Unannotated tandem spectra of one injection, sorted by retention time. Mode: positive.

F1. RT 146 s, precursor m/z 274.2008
M/Z = 81.0708, 84.9609, 97.0661, 99.9885, 117.9988, 123.1185, 140.1454, 157.9399, 171.1266, 176.9398, 202.1102, 204.9354, 206.9802, 211.9674, 211.9872, 229.9977, 232.9278, 250.9423
RA = 13, 39, 10, 68, 16, 49, 12, 11, 21, 15, 71, 25, 12, 13, 60, 17, 100, 56

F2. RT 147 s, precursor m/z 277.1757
M/Z = 80.9491, 81.0710, 104.0376, 149.0234, 171.1263, 202.1102, 213.9245, 221.0984, 221.1171, 255.9158, 277.1797
RA = 6, 7, 5, 100, 9, 9, 11, 7, 14, 6, 7

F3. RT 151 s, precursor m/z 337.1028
M/Z = 97.0663, 99.0452, 105.1023, 149.0730, 216.2126, 276.1157, 281.1423, 315.8919
RA = 57, 74, 60, 60, 53, 63, 63, 100

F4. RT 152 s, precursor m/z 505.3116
M/Z = 101.0606, 102.0927, 114.9683, 134.9501, 139.9793, 162.0772, 202.1099, 271.3054, 358.2241, 405.2310, 406.2317, 505.3140
RA = 7, 8, 6, 7, 5, 8, 29, 6, 17, 37, 7, 100

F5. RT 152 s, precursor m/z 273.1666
M/Z = 84.9611, 95.0872, 97.0659, 102.9712, 123.0818, 150.1038, 176.9404, 181.0515, 204.9352, 232.9284, 248.1259, 250.9425, 273.1670
RA = 6, 2, 2, 1, 2, 2, 3, 1, 2, 16, 14, 10, 100

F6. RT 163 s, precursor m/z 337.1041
M/Z = 95.0865, 97.0659, 123.0822, 149.0722, 161.1525, 249.1479, 279.1030, 337.1035
RA = 6, 10, 9, 19, 5, 6, 9, 100

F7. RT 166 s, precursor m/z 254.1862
M/Z = 84.9612, 85.0661, 86.0980, 87.0455, 97.0661, 100.0773, 102.0930, 135.0822, 153.1035, 155.1202, 156.1042, 158.9299, 163.0772, 176.9412, 191.0732, 204.9367, 232.9280, 250.9394
RA = 26, 13, 27, 7, 6, 63, 13, 15, 7, 44, 100, 17, 6, 20, 39, 20, 54, 42

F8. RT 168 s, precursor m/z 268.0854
M/Z = 123.0818, 138.0914, 189.0459, 209.0511, 227.0588, 245.0459, 245.0695, 246.0727, 263.0800, 264.0879
RA = 6, 43, 6, 5, 48, 5, 100, 13, 57, 10

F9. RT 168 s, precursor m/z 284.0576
M/Z = 89.0610, 133.0871, 187.0076, 225.0242, 239.1525, 243.0314, 245.0698, 261.0164, 261.0417, 262.0450, 263.0841, 279.0545
RA = 6, 5, 7, 8, 7, 9, 10, 6, 100, 15, 7, 5

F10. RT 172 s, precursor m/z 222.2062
M/Z = 89.0607, 91.0554, 93.0710, 113.9652, 119.0495, 141.9601, 155.9748, 156.9846, 159.9711, 163.0400, 163.0771, 165.0555, 174.9946, 176.9833, 177.9564, 178.1225, 184.0746, 200.9720
RA = 10, 10, 12, 33, 58, 26, 100, 28, 33, 22, 11, 17, 17, 10, 47, 43, 9, 81

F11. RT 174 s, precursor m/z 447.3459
M/Z = 79.0841, 128.1551, 138.1292, 152.0922, 193.2043, 258.1009, 267.1016, 276.1166, 285.1120
RA = 5, 5, 22, 6, 6, 84, 85, 27, 100

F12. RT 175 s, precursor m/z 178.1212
M/Z = 88.0227, 91.0547, 119.0494, 120.0539, 136.0717, 145.0753, 147.0459, 155.9765, 161.0615, 172.9543, 174.9870, 175.0300, 178.1225
RA = 2, 14, 43, 4, 9, 6, 4, 3, 3, 2, 2, 2, 100

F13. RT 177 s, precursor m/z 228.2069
M/Z = 156.1383, 157.1418, 183.1492, 184.1530
RA = 93, 13, 100, 13

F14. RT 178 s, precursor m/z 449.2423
M/Z = 84.9607, 138.1286, 240.0918, 242.1031, 258.1013, 259.1071, 267.1011, 268.0797, 268.1078, 276.1156, 278.1562, 285.0636, 285.1119, 286.1185, 352.6629
RA = 5, 11, 5, 5, 71, 7, 65, 4, 15, 16, 6, 4, 100, 7, 4

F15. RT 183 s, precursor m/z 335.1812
M/Z = 102.0928, 109.1024, 123.0815, 149.0724
RA = 35, 29, 29, 100

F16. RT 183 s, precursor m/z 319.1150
M/Z = 99.0817, 113.0614, 121.1025, 123.0817, 123.1176, 166.0883, 288.1615, 291.0225, 319.1150
RA = 7, 6, 4, 6, 3, 17, 4, 4, 100

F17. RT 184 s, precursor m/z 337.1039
M/Z = 83.0504, 85.9633, 100.9600, 101.0610, 102.0924, 149.0726, 248.0029, 337.1046
RA = 6, 5, 5, 8, 5, 21, 5, 100

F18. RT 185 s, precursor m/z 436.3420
M/Z = 89.0609, 149.0234, 150.0279, 167.0356
RA = 11, 100, 5, 18

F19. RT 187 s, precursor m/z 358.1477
M/Z = 81.0712, 83.0869, 101.0613, 102.0918, 115.0401, 123.0432, 123.1182, 139.0747, 155.0316, 156.0372, 179.1044, 180.1094, 302.2788, 311.1465, 312.1523, 313.1279, 358.1475
RA = 5, 21, 16, 30, 6, 4, 7, 18, 100, 4, 55, 5, 4, 86, 13, 5, 77

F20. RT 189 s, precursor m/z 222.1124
M/Z = 91.0555, 113.9640, 119.0497, 131.9754, 132.9606, 141.9605, 153.9603, 155.9746, 156.9831, 159.9693, 163.0410, 163.0772, 165.0567, 177.9563, 178.1224, 199.9989, 200.9724, 222.1160
RA = 10, 51, 45, 9, 10, 32, 9, 84, 32, 59, 17, 9, 17, 60, 37, 9, 100, 91

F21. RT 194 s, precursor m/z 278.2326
M/Z = 83.0504, 87.0452, 99.0820, 107.0866, 114.9387, 149.0235, 157.1242, 200.9204, 213.9248, 221.1175, 228.9157, 233.1768, 256.9120
RA = 6, 5, 4, 5, 4, 100, 6, 6, 5, 6, 7, 6, 6

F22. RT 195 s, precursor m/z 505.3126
M/Z = 102.0918, 103.0961, 123.1183, 184.1712, 505.3127
RA = 100, 4, 13, 5, 45

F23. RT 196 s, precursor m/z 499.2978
M/Z = 84.0819, 89.0608, 102.0919, 103.0958, 123.1181, 128.1084, 184.1704, 302.1996, 320.7418, 422.3946
RA = 8, 5, 100, 9, 18, 4, 5, 7, 5, 5

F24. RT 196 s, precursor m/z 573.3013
M/Z = 84.0819, 102.0927, 123.1184, 145.0513, 202.1074, 203.1150, 539.5522, 562.1595, 573.3013
RA = 5, 6, 21, 17, 100, 6, 5, 5, 33

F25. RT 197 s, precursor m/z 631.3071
M/Z = 81.0711, 84.0819, 99.0453, 102.0924, 107.0871, 123.1170, 125.0961, 202.1072, 203.0551, 260.0864, 260.1125, 261.1166, 326.1969, 373.1962, 374.2068, 631.3047
RA = 11, 4, 8, 7, 12, 38, 21, 36, 24, 5, 100, 14, 17, 40, 10, 49

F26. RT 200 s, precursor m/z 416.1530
M/Z = 123.0812, 213.0371, 214.0429, 369.1595, 416.1515
RA = 4, 100, 4, 18, 27

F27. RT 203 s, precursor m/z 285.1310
M/Z = 77.9075, 81.0712, 89.0609, 95.0872, 108.9857, 113.0612, 123.0819, 123.1180, 133.0864, 140.1076, 163.9350, 219.1564, 239.1510, 240.9134, 253.0923, 285.1311
RA = 5, 11, 6, 5, 5, 6, 5, 9, 7, 5, 5, 7, 8, 7, 6, 100

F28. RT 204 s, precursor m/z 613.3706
M/Z = 102.0919, 123.1183, 138.1297, 180.1401, 218.2677, 257.8808, 312.1853, 393.1066, 488.6885, 613.3693
RA = 100, 7, 4, 4, 4, 5, 28, 6, 6, 31

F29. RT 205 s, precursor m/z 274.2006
M/Z = 84.0457, 99.9873, 102.0563, 111.1181, 117.9990, 138.9653, 158.1177, 159.1222, 188.9704, 204.9358, 206.9805, 211.9873, 212.1672, 229.9986, 232.9106, 232.9314, 250.9425, 274.2004
RA = 26, 50, 20, 7, 28, 5, 100, 7, 10, 6, 14, 32, 31, 28, 5, 26, 21, 55

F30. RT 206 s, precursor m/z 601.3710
M/Z = 84.0822, 102.0918, 123.1183, 601.3687
RA = 7, 100, 17, 56

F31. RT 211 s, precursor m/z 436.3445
M/Z = 89.0608, 102.0927, 123.1182, 149.0235, 150.0279, 167.0362
RA = 7, 19, 5, 100, 7, 20

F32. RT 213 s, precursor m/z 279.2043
M/Z = 80.9488, 81.0711, 84.9609, 87.0454, 107.0863, 121.1025, 123.0816, 125.0609, 133.0662, 140.8198, 149.0234, 161.0745, 216.1441, 216.9523, 234.9649, 279.2041
RA = 3, 4, 5, 3, 3, 3, 8, 3, 5, 2, 48, 3, 4, 3, 3, 100

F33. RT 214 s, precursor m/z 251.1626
M/Z = 84.9611, 93.0712, 97.0663, 99.9879, 105.0716, 107.0865, 111.0812, 117.9987, 123.0820, 133.0656, 133.1026, 135.0817, 135.1184, 136.0093, 206.9823, 211.9864, 229.9968, 251.1619
RA = 7, 6, 6, 15, 6, 7, 17, 11, 12, 18, 9, 9, 8, 11, 6, 8, 7, 100

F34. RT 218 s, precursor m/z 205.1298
M/Z = 87.0447, 107.0620, 113.9645, 147.0824, 148.0887, 165.1158, 178.1225, 205.1325
RA = 100, 9, 5, 9, 9, 8, 7, 12

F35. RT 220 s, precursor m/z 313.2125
M/Z = 102.0924, 105.0350, 123.1179, 149.0598, 212.2009
RA = 4, 10, 4, 100, 14

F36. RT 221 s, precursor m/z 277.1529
M/Z = 80.9493, 99.0818, 101.0809, 105.0713, 120.1515, 123.0813, 133.0666, 141.0925, 149.0236, 213.9248, 225.0458, 226.0499, 231.0629, 233.1357, 250.1413, 251.1489, 254.0802, 277.1524
RA = 8, 7, 5, 6, 6, 6, 30, 20, 62, 9, 8, 6, 7, 6, 70, 6, 19, 100

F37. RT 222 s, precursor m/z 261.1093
M/Z = 90.9780, 125.8487, 133.0666, 140.9977, 149.0255, 175.0292, 195.0391, 196.0213, 210.0009, 212.9898, 214.0306, 231.7544, 239.0530, 240.0117, 257.0645, 258.0209, 261.1084
RA = 12, 2, 21, 3, 10, 4, 19, 11, 15, 3, 4, 3, 4, 11, 21, 10, 100

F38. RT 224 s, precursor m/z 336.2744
M/Z = 81.0711, 97.0390, 99.0818, 101.0610, 115.0765, 123.1189, 149.0722, 157.1247, 165.9176, 291.2206, 297.2072
RA = 35, 18, 33, 27, 28, 18, 35, 100, 16, 66, 17

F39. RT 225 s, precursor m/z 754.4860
M/Z = 84.0819, 102.0917, 123.1183, 202.1078, 345.1857, 371.2233, 385.2767, 754.4845
RA = 13, 100, 19, 25, 4, 16, 23, 52

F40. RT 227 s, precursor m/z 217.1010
M/Z = 75.0197, 83.0503, 105.0345, 154.9433, 172.9532, 189.9323, 190.9670, 193.9489, 194.9458, 203.0860, 217.1041
RA = 1, 2, 2, 3, 12, 2, 2, 3, 9, 17, 100

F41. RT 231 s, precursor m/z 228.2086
M/Z = 81.0711, 83.0865, 84.9607, 87.0375, 95.0870, 109.1023, 146.9630, 147.1183, 156.1401, 159.0091, 163.9423, 165.0948, 169.0873, 177.0190, 181.9519, 182.1547, 183.1510, 189.1150
RA = 39, 33, 66, 24, 100, 42, 30, 21, 45, 42, 81, 22, 23, 26, 23, 20, 42, 25

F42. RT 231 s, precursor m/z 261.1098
M/Z = 90.9772, 149.0247, 214.2195, 219.2403, 237.9114, 261.1127
RA = 35, 12, 12, 6, 19, 100

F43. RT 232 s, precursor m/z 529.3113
M/Z = 81.0711, 84.0452, 85.0663, 89.0610, 108.9330, 123.1182, 133.0871, 260.1127, 342.1946, 382.2280, 429.2305, 430.2313, 439.3954, 467.1712, 529.3129
RA = 9, 6, 7, 31, 6, 27, 10, 43, 6, 28, 38, 12, 7, 6, 100

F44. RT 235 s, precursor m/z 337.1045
M/Z = 111.0813, 122.8318, 149.0719, 194.8007, 337.1050
RA = 5, 4, 9, 5, 100

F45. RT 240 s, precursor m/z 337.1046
M/Z = 87.0454, 99.0816, 111.0488, 121.1024, 123.0823, 149.0721, 268.1835, 296.1548, 321.0806, 337.1041
RA = 6, 4, 4, 5, 20, 6, 4, 4, 33, 100

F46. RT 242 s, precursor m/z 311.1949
M/Z = 81.0708, 89.0609, 93.0651, 141.0925, 148.0882, 167.1178, 168.1228, 185.1312, 189.1157, 192.9122, 227.1387, 230.1431, 239.1522, 248.9040, 251.1776, 266.9142, 271.1689, 311.1973
RA = 6, 9, 5, 20, 7, 100, 15, 30, 8, 6, 41, 10, 8, 20, 6, 12, 5, 18

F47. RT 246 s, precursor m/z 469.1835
M/Z = 102.0924, 102.1030, 107.1400, 133.0648, 134.0693, 158.8405, 176.2200, 319.1148, 320.1223, 451.1812, 469.1832
RA = 2, 1, 1, 20, 2, 1, 1, 9, 2, 5, 100

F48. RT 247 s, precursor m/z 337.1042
M/Z = 121.9076, 123.0814, 123.1087, 149.0728, 155.0335, 291.1223, 296.1532, 337.1047
RA = 4, 6, 3, 16, 14, 7, 5, 100

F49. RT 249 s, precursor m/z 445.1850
M/Z = 83.0504, 111.0455, 119.0871, 129.0563, 133.0649, 134.0696, 147.0441
RA = 6, 6, 16, 8, 100, 6, 22

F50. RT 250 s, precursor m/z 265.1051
M/Z = 123.0817, 167.1086, 219.0930, 220.9082, 265.1044
RA = 8, 7, 8, 10, 100

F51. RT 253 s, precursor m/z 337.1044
M/Z = 123.0817, 149.0621, 149.0723, 238.0509, 301.6947, 326.9344, 329.1316, 337.1043
RA = 4, 4, 9, 4, 4, 4, 5, 100

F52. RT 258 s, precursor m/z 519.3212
M/Z = 81.0708, 84.0815, 89.0609, 102.0918, 123.1182, 133.0870, 136.0532, 177.0257, 389.6550, 483.3505, 519.3214
RA = 4, 4, 6, 100, 23, 9, 4, 5, 5, 6, 49

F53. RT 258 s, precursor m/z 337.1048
M/Z = 123.0819, 130.8915, 149.0722, 296.1554, 311.0366, 337.1044
RA = 5, 4, 17, 6, 5, 100

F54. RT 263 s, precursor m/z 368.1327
M/Z = 121.1025, 123.1177, 124.0884, 147.8759, 199.0213, 200.0275, 212.9147, 237.2960, 249.2563, 290.2252, 321.1301, 322.1368, 368.1318
RA = 6, 8, 21, 5, 100, 7, 5, 5, 5, 10, 51, 5, 47

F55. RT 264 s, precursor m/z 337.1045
M/Z = 109.1023, 149.0716, 253.9079, 296.1542, 296.2607, 337.1041
RA = 5, 9, 5, 9, 25, 100

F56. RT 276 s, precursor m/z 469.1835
M/Z = 123.0819, 133.0649, 134.0692, 171.1380, 319.1148, 469.1828
RA = 4, 88, 7, 42, 45, 100

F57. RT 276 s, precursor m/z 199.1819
M/Z = 81.0713, 83.0869, 88.9697, 95.0503, 100.0761, 107.9514, 114.9727, 125.0034, 125.9622, 128.9510, 135.9458, 140.0488, 146.9615, 153.9576, 155.9760, 158.9635, 182.0467, 199.1809
RA = 17, 17, 22, 14, 46, 7, 7, 8, 8, 100, 29, 22, 76, 22, 8, 39, 9, 64

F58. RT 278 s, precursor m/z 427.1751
M/Z = 97.0289, 133.0649, 134.0697, 151.0772
RA = 24, 100, 9, 6

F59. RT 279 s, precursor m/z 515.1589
M/Z = 143.0034, 161.0145, 185.0138, 203.0257, 207.0353, 225.0432, 226.0489, 243.0540, 244.0605, 251.0612, 265.0749, 267.0579, 275.0638, 293.0698, 395.1143, 469.1617, 487.1645, 515.1591
RA = 23, 17, 14, 13, 14, 100, 14, 71, 7, 7, 26, 23, 15, 26, 28, 23, 35, 34

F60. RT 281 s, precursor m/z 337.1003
M/Z = 136.0535, 149.0722, 191.9962, 263.2529, 293.1784, 296.1550, 337.1041
RA = 3, 7, 4, 4, 5, 4, 100

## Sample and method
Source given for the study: environmental samples
Mass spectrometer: Q Exactive
Preparation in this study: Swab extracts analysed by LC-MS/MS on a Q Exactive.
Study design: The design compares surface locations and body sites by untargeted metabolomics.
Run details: area: Driver; material: car surface swab
Project: MS Human habitat Group 3
